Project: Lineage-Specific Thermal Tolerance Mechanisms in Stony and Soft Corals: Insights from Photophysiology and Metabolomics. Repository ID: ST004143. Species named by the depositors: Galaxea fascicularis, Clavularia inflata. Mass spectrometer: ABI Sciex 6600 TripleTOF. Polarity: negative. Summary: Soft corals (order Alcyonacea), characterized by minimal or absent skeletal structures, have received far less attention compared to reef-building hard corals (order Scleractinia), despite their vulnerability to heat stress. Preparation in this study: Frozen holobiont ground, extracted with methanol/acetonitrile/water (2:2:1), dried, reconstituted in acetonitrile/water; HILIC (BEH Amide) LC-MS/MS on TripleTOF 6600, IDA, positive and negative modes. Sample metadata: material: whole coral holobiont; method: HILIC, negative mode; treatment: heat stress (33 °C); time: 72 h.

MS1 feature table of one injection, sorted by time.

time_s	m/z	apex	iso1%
98	863.550	2.7e3	-
98	292.122	2.6e3	-
98	331.190	2.0e3	-
99	305.175	1.4e4	-
99	250.144	6.9e3	-
99	273.054	3.7e3	-
99	144.039	3.2e3	-
99	295.154	2.2e3	-
100	394.225	1.8e4	-
100	228.033	1.5e4	-
100	527.251	3.7e3	-
100	274.056	2.3e3	-
100	807.485	3.0e3	-
100	979.541	2.3e3	-
101	241.082	2.8e4	13
101	334.209	2.0e4	-
101	378.194	1.2e4	32
101	746.508	1.2e4	-
101	711.429	5.0e3	-
101	277.059	3.7e3	-
101	943.536	3.5e3	-
101	296.081	3.1e3	-
101	194.045	2.9e3	-
101	855.424	2.4e3	-
101	271.206	2.2e3	-
102	623.342	1.7e4	35
102	563.319	1.6e4	40
102	641.315	1.2e4	37
102	983.570	9.0e3	56
102	383.206	6.5e3	-
102	206.990	5.6e3	-
102	363.179	4.1e3	-
102	277.143	3.9e3	-
102	325.085	3.1e3	-
102	474.259	3.0e3	-
102	301.103	2.6e3	-
102	287.080	2.6e3	-
102	302.219	2.6e3	-
102	364.179	2.5e3	-
102	345.091	2.5e3	-
